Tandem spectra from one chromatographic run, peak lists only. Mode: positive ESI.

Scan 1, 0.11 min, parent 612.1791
  355.0811	248
  356.0652	213
  357.0521	35
  357.0708	35
  612.1793	999

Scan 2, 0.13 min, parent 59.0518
  41.0396	44
  42.0110	110
  43.0202	999
  59.0495	39

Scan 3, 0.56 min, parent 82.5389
  40.9933	226
  41.9899	106
  42.0374	237
  49.9902	999
  50.9939	117

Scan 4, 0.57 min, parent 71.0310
  40.0250	31
  40.9891	250
  41.0292	34
  41.9920	91
  42.0369	151
  49.9894	999
  50.9898	55
  55.5165	21
  59.0013	25
  60.5117	131
  67.0209	26

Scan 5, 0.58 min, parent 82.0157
  40.0229	42
  40.9909	642
  41.0286	28
  42.0363	101
  49.9897	999
  62.0232	79
  71.0309	37
  82.0119	100

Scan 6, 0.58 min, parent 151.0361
  66.0206	195
  68.9837	999
  82.0152	30
  86.9932	71
  110.0091	362
  114.9886	48

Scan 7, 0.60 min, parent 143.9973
  40.9730	190
  56.9672	46
  71.9523	153
  84.9599	999

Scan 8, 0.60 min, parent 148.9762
  40.9751	110
  56.9677	24
  71.9547	124
  84.9606	999

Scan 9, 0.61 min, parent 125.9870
  40.9728	222
  56.9673	63
  71.9528	242
  84.9599	999

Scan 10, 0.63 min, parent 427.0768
  98.9760	421
  110.9759	82
  124.9901	78
  140.9863	168
  143.0026	130
  158.9972	304
  170.9975	205
  182.9977	571
  201.0077	312
  243.0185	570
  261.0296	999
  321.0498	320
  381.0716	609
  427.0793	595

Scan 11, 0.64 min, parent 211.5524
  56.9663	47
  68.9657	102
  69.0351	39
  71.9522	78
  73.0281	74
  85.0284	138
  97.0295	73
  98.9759	999
  101.0076	43
  110.9766	207
  124.9938	80
  158.9943	178
  170.9965	41
  182.9966	128

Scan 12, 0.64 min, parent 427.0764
  98.9759	673
  110.9761	144
  124.9914	120
  140.9848	201
  143.0014	149
  158.9972	437
  170.9984	294
  182.9969	945
  201.0063	339
  243.0194	999
  261.0278	935
  321.0570	109
  381.0676	512
  427.0771	655

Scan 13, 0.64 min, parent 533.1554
  85.0293	153
  158.9977	176
  182.0329	262
  191.0390	323
  200.0445	120
  201.0098	90
  219.0195	160
  243.0177	163
  261.0277	239
  272.0663	273
  281.0702	591
  362.0969	999
  381.0714	385
  441.0892	100

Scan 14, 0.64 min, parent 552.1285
  134.9858	217
  149.9917	241
  180.0012	659
  201.0092	278
  210.0109	712
  219.0189	277
  240.0139	213
  240.0248	578
  261.0320	287
  270.0287	646
  291.0352	435
  321.0424	281
  362.0970	544
  381.0708	999

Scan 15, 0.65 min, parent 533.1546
  85.0297	44
  158.9958	53
  182.0347	92
  191.0386	132
  200.0429	58
  219.0173	63
  261.0271	83
  272.0656	172
  281.0718	394
  321.0516	60
  362.0976	999
  381.0714	173
  441.0904	82
  533.1547	58

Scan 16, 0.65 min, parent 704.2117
  127.0394	25
  182.0352	41
  191.0399	67
  200.0452	44
  243.0214	30
  261.0361	34
  272.0676	128
  281.0715	275
  362.0980	999
  381.0780	92
  441.0921	65
  443.1346	28
  533.1586	493
  533.6528	144

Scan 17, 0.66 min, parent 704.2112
  85.0288	32
  145.0502	33
  182.0334	35
  191.0394	49
  200.0453	48
  272.0667	137
  281.0699	242
  362.0965	999
  381.0718	114
  441.0928	37
  443.1271	71
  515.1098	37
  533.1526	515
  533.6520	120

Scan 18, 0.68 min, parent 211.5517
  45.0381	65
  53.0402	59
  68.9652	155
  69.0370	105
  73.0310	124
  85.0294	89
  97.0304	74
  98.9762	999
  110.9759	207
  124.9927	101
  128.9767	66
  158.9967	179
  170.9978	93
  182.9970	79

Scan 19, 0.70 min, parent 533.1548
  85.0310	54
  127.0369	85
  152.0263	62
  159.0006	63
  186.0719	69
  191.0407	81
  261.0331	176
  272.0649	207
  281.0713	309
  321.0558	113
  362.0947	999
  381.0675	98
  381.0893	98
  444.0629	89

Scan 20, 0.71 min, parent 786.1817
  243.0162	28
  261.0272	71
  282.0187	72
  321.0474	42
  365.1133	109
  381.0696	140
  441.0791	37
  444.0654	999
  723.1813	150
  750.1189	24
  786.1702	185

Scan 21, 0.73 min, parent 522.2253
  85.0296	259
  91.0396	22
  127.0384	172
  127.0467	79
  138.0584	83
  145.0501	817
  163.0582	999
  204.0868	520
  289.0942	180
  325.1152	991

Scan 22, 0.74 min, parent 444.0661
  98.9756	605
  110.9749	63
  124.9924	55
  140.9843	109
  158.9967	467
  170.9933	47
  182.9956	325
  201.0074	191
  243.0176	390
  261.0288	510
  282.0083	110
  321.0507	47
  381.0710	419
  444.0645	999

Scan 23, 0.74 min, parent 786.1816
  201.0056	50
  243.0190	43
  261.0282	82
  282.0056	49
  282.0182	62
  321.0531	42
  381.0791	126
  441.0887	37
  444.0624	999
  723.1684	63
  786.1821	257

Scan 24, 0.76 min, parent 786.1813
  158.9941	35
  243.0224	48
  261.0266	105
  282.0106	42
  321.0567	89
  365.0908	24
  365.1186	48
  381.0667	84
  441.0911	49
  444.0647	999
  723.1992	87
  786.1780	208

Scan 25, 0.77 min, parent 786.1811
  158.9964	32
  261.0295	83
  282.0216	22
  365.1010	118
  381.0681	100
  444.0655	999
  603.1569	63
  723.1812	104
  723.1990	35
  786.1718	150

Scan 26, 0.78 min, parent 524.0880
  85.0299	46
  158.9942	56
  165.0539	38
  182.0838	100
  201.0080	28
  243.0185	147
  261.0335	88
  289.1001	51
  321.0458	36
  325.1155	90
  353.0989	37
  381.0813	194
  444.0463	52
  444.0715	999

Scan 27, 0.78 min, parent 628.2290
  85.0314	198
  91.0391	55
  97.0290	85
  106.0474	88
  145.0510	310
  163.0611	999
  180.0970	345
  286.1090	73
  286.1217	312
  289.0857	49
  325.1050	387
  325.1235	334
  360.1389	217
  360.1560	920

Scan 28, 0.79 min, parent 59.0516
  42.0100	126
  42.0174	102
  42.8914	172
  43.0200	999
  44.0251	53

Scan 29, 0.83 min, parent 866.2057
  326.1169	132
  365.1054	70
  444.0611	999
  444.0842	38
  786.1859	818

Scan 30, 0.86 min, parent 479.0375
  98.9794	193
  143.0029	20
  158.9929	64
  182.9953	91
  226.9538	127
  256.9675	285
  298.9825	146
  316.9851	361
  479.0371	999

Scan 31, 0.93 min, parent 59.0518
  41.0417	82
  42.0158	33
  43.0204	999
  59.0514	606

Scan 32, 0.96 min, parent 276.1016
  54.0393	87
  58.0327	23
  58.0688	135
  59.0749	91
  60.0825	172
  98.0267	88
  141.0096	211
  166.9867	77
  184.9982	121
  200.0853	999
  244.0721	783
  276.1051	295

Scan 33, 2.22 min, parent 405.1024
  68.0525	52
  70.0666	58
  84.9594	23
  112.0762	13
  183.0160	128
  238.0442	58
  246.0393	40
  252.0116	60
  262.0540	20
  278.0564	21
  288.0664	86
  364.1203	48
  390.1080	187
  405.0982	999

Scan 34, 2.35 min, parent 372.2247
  45.0373	164
  73.0286	209
  73.0481	435
  89.0619	384
  98.9845	40
  133.0844	634
  265.0213	66
  266.9984	598
  268.0031	999
  326.0171	294
  327.0751	221
  327.1985	441
  355.1916	230
  356.0714	538

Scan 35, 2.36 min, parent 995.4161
  85.0272	49
  159.0604	33
  177.0775	999
  178.0733	35
  353.1508	272
  385.1720	620
  529.2195	182

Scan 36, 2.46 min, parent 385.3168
  96.0826	115
  114.0882	250
  117.0926	32
  209.1618	106
  209.1755	127
  227.1743	221
  322.2562	999
  340.2584	973

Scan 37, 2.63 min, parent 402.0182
  58.0678	70
  59.0775	27
  132.1029	999
  149.0143	21
  170.9267	23
  179.0009	47
  190.9689	139
  322.0581	126
  402.0153	518

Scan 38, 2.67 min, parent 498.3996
  113.1075	25
  114.0908	96
  208.1777	22
  209.1638	107
  226.1883	47
  228.1545	106
  322.2519	28
  435.3320	284
  435.3546	49
  453.3435	999

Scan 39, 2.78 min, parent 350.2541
  58.0677	60
  90.0933	9
  118.0885	43
  162.1133	257
  350.2569	999

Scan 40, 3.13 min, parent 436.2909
  43.0202	15
  46.0665	15
  87.0452	304
  196.0594	23
  350.2387	31
  350.2510	78
  350.2668	63
  383.2237	55
  418.1656	34
  436.2877	999

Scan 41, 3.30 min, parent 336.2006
  46.0678	999
  73.0307	85
  84.9614	275
  89.0597	188
  98.9797	99
  101.0594	400
  101.9448	50
  157.9012	62
  181.0534	268
  275.0573	247
  295.2077	256

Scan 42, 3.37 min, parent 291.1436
  59.0166	37
  59.0516	106
  84.9611	97
  87.0441	62
  101.0597	999
  107.0686	39
  120.0803	125
  120.0904	31
  121.0901	42
  146.0985	35
  177.1463	25
  246.2258	30
  274.2155	354

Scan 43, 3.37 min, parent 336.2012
  45.0355	22
  46.0692	999
  91.0544	32
  93.0680	129
  101.0612	303

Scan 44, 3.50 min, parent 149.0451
  44.9817	65
  45.0184	70
  46.9972	46
  61.0126	70
  65.0403	293
  71.0330	49
  73.0471	227
  75.0277	227
  93.0341	158
  102.9673	65
  115.0027	415
  121.0291	121
  133.0135	999
  149.0431	100

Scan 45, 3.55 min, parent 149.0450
  45.0183	113
  46.9981	51
  61.0123	53
  65.0408	201
  71.0331	57
  73.0478	203
  75.0277	246
  93.0338	84
  102.9684	36
  104.9823	37
  115.0034	459
  121.0281	101
  133.0139	999
  149.0466	84

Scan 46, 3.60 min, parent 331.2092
  84.9620	29
  98.9848	103
  227.0600	12
  331.2065	999

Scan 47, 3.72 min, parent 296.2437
  46.0679	999
  55.0576	24
  89.0573	45
  145.1204	86
  251.1838	438

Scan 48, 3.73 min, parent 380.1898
  69.0352	889
  87.0450	590
  90.0946	46
  102.1261	295
  155.0678	999
  173.0745	64
  173.0856	64
  204.9872	209
  261.0434	314
  277.1346	324

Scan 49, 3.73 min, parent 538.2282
  147.0686	206
  281.0519	999
  282.0631	150
  283.0510	706
  319.1031	255
  326.9715	290
  351.1082	251
  383.1431	821
  383.1762	349
  417.0272	182
  503.2520	420
  505.0987	722
  521.1547	204
  538.2303	352

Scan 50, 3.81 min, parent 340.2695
  45.0355	26
  46.0679	751
  81.0695	47
  89.0608	122
  133.0887	119
  137.0340	60
  177.1172	103
  239.1462	120
  295.2093	999
  340.2650	619

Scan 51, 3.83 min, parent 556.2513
  155.0820	240
  173.1015	380
  175.1093	229
  197.0982	648
  201.0895	382
  205.1259	220
  215.1065	999
  225.0908	346
  243.0945	270
  261.1073	498
  475.1945	336
  485.1988	890
  503.1992	518
  521.2104	966

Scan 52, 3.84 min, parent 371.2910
  73.0485	468
  111.0471	91
  111.0789	63
  151.1135	49
  248.9876	116
  250.9727	296
  265.0157	81
  266.9978	999
  273.1867	94
  281.0488	106
  281.0659	61
  290.2140	57
  308.2204	269
  355.0704	515

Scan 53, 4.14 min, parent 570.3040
  46.0677	161
  183.1070	322
  324.1736	999
  553.1424	559

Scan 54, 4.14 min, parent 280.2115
  46.0689	403
  57.0739	37
  65.0392	44
  81.0345	29
  93.0363	42
  121.0280	36
  122.0315	72
  149.0238	999
  150.0258	890

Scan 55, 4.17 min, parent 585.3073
  199.1137	229
  211.1082	315
  215.1068	357
  225.0912	183
  229.1215	430
  229.1320	184
  243.1021	317
  261.1187	503
  279.1211	543
  299.1293	468
  471.2309	999
  489.2108	299
  507.2551	457
  525.2406	682

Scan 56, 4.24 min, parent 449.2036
  69.0342	999
  81.0681	153
  87.0459	514
  102.0906	257
  137.0602	198
  155.0686	818
  169.1041	165
  173.0798	613
  191.0889	234
  241.1071	197
  259.1287	409
  327.1438	230
  334.2211	155
  357.1385	320

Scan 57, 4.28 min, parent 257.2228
  41.0434	157
  46.0676	999
  69.0722	306
  79.0555	491
  81.0695	828
  84.9601	678
  91.0538	234
  107.0894	381
  109.0990	513
  182.0716	331
  211.1051	535

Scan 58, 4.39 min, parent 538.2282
  147.0723	175
  191.0721	373
  209.0787	885
  221.1251	161
  223.0795	108
  251.0893	999
  281.0543	543
  282.0488	544
  283.0480	849
  326.9673	98
  328.9624	98
  417.0496	147
  505.1087	486
  521.1563	247

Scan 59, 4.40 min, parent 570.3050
  46.0679	505
  511.2118	105
  570.3002	999

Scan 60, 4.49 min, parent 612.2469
  147.0624	321
  167.0699	740
  221.0863	821
  267.9996	326
  268.9990	562
  283.0543	372
  355.0657	999
  356.0616	292
  357.0613	701
  357.0784	334
  400.9880	553
  402.9835	510
  415.1403	743
  535.2046	460

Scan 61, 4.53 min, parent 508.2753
  46.0690	222
  101.0617	85
  135.0775	147
  187.0964	245
  209.0831	61
  227.1063	127
  228.1115	64
  230.1211	128
  273.1428	174
  305.0930	111
  437.2544	176
  455.2244	180
  490.2329	187
  508.2679	999

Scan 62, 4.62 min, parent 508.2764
  46.0669	131
  46.0709	83
  95.0848	34
  155.0670	44
  173.0905	69
  187.1000	215
  201.1228	50
  227.1079	70
  273.1208	58
  359.1647	44
  437.3018	49
  455.2441	75
  491.2415	52
  508.2781	999

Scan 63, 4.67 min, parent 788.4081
  201.1286	43
  211.1099	87
  213.1341	88
  229.1248	843
  475.2411	591
  489.2182	999
  507.2397	203
  735.3789	82
  753.3463	785
  753.3730	83
  771.3887	251
  788.4169	930

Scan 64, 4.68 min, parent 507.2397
  187.1134	254
  193.1115	86
  197.0957	347
  215.1075	634
  235.0929	379
  243.1003	289
  261.1107	999

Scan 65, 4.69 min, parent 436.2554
  46.0685	999
  79.0542	112
  87.0424	157
  101.0596	127
  119.0505	207
  119.0685	92
  149.0228	386
  153.0595	156
  169.0866	110
  178.0504	56
  196.0571	177
  305.1589	368
  391.1968	333

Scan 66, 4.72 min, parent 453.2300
  135.0794	94
  159.1181	68
  223.0993	201
  389.1558	53
  453.2349	999

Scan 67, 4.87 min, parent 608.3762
  110.0719	79
  201.1357	137
  209.1352	15
  237.1383	66
  239.1093	66
  338.1758	79
  536.3746	112
  564.3629	76
  608.3682	999

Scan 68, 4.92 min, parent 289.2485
  46.0675	161
  81.0726	43
  93.0713	137
  208.1684	411
  226.1782	999
  244.1863	148

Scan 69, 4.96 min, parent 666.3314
  46.0698	106
  69.0380	55
  155.0714	111
  367.1386	128
  620.2800	166
  666.3370	999

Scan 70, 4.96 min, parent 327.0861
  98.9839	834
  107.0845	85
  122.9983	60
  131.0475	156
  152.0603	434
  168.0543	141
  180.0037	183
  181.0147	308
  215.0231	160
  221.0494	40
  266.0604	222
  281.0415	46
  294.0509	327
  327.0872	999

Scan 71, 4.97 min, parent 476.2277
  137.0604	285
  147.0429	420
  161.0590	95
  177.0615	100
  179.0677	426
  215.0774	453
  233.0800	229
  295.0958	97
  307.0948	999
  339.1188	448
  339.1371	276
  357.1395	336
  441.1694	118
  441.1904	334

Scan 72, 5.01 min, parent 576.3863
  185.1615	32
  251.1459	185
  576.3946	999

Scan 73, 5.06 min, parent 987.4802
  439.3480	134
  795.4122	20
  941.4221	66
  941.4619	98
  941.5065	218
  987.4702	999

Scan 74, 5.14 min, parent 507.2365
  95.0515	52
  137.0611	125
  149.0255	130
  215.1018	260
  228.1885	375
  229.1217	269
  229.1984	376
  246.1136	167
  261.1173	774
  489.3541	78
  507.2339	999

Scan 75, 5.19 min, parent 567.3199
  86.0956	52
  105.0679	33
  241.0762	25
  433.1130	99
  567.3127	999

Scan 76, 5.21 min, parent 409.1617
  105.0704	141
  107.0557	96
  133.0695	321
  134.0692	645
  181.0826	999

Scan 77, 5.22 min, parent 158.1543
  41.0415	204
  41.0475	29
  46.0312	185
  57.0722	227
  102.0907	745
  158.1525	999

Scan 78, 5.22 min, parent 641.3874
  86.0953	168
  197.1293	113
  215.1378	59
  269.1620	66
  330.2047	146
  409.2386	81
  427.2523	332
  510.2922	999
  581.3255	97
  623.3964	301
  641.3946	305

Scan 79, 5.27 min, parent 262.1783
  70.9615	147
  72.9393	224
  79.0568	466
  130.9827	999

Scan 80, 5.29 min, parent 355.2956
  83.0886	137
  95.0875	184
  109.0644	217
  123.0844	377
  135.1184	263
  159.1128	190
  165.0674	145
  199.1494	213
  221.0944	224
  235.0744	173
  245.0565	236
  275.1962	469
  292.2216	999
  293.2128	258

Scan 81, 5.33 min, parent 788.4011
  229.1220	999
  421.3436	334
  457.3465	199
  457.3683	298
  471.2092	252
  475.2541	304
  489.2182	617
  507.2317	942
  525.2446	213
  527.2373	267
  717.3428	685
  735.3367	630
  735.3696	473
  771.3801	517

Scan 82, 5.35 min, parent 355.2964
  46.0697	149
  123.0788	182
  129.0661	166
  135.1192	212
  145.1081	132
  149.0960	267
  177.1310	194
  193.0478	203
  275.1970	121
  275.2070	363
  275.2220	121
  292.2304	963
  293.2134	999
  323.0886	426

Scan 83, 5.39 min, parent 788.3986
  183.1177	103
  229.1205	999
  243.1065	152
  261.1138	70
  279.1256	230
  489.2292	144
  507.2271	114
  527.2521	108
  717.3528	78
  735.3656	304
  738.4178	79
  753.3517	169
  771.3566	80
  788.3958	305

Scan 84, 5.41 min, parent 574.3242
  324.1766	116
  565.8079	406
  565.8364	51
  566.3304	153
  574.3210	999

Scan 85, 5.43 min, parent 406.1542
  93.0687	145
  98.9741	97
  105.0694	999
  106.0727	349
  121.0640	208
  122.0681	120
  124.9897	150
  166.0389	200
  185.0133	182
  226.0650	234
  286.0952	239
  305.0671	92
  346.1264	162
  389.1854	124

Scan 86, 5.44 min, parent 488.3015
  80.0520	999
  93.0733	75
  102.1277	817
  105.0697	724
  119.0490	84
  121.0670	170
  124.9929	317
  194.9934	72
  203.0376	147
  215.0343	113
  219.0399	114
  248.0094	203
  368.0621	272
  425.1331	213

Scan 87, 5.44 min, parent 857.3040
  185.0132	21
  425.1247	148
  471.0910	27
  471.1333	999
  811.3134	114
  857.3113	85

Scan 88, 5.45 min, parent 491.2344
  77.0390	52
  85.0263	37
  91.0543	38
  105.0695	999
  106.0737	454
  107.0742	55
  119.0476	187
  130.0564	60
  167.0742	68
  238.9986	41
  249.1162	125
  250.1048	63
  250.1187	105
  491.2278	88

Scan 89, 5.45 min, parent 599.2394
  105.0696	394
  144.0288	124
  153.0347	111
  166.0378	360
  185.0146	141
  226.0671	486
  257.0296	130
  286.0971	999
  305.0611	118
  346.1230	616
  377.0953	244
  406.1546	982
  406.6570	351
  425.1286	312

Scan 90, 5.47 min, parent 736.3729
  105.0717	158
  106.0708	86
  121.0652	130
  162.9784	45
  164.9915	46
  333.2040	22
  350.2256	999
  350.2779	44
  387.1789	420
  388.1990	70
  409.1694	120
  410.1783	156
  425.1336	696
  425.1613	24

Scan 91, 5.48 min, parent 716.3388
  105.0711	268
  121.0639	67
  267.1236	108
  277.2201	58
  294.2435	97
  295.2487	104
  296.2368	24
  312.2545	61
  330.1864	30
  330.2640	79
  387.1818	999
  388.1927	50
  404.2100	265
  409.1775	25

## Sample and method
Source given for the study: unidentified soil organisms
Acquired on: TripleTOF 5600
Study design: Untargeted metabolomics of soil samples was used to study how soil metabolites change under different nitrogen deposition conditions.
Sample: method: positive mode, TripleTOF 5600; material: soil
Study: Nitrogen deposition soil samples
Tags: untargeted soil metabolomics
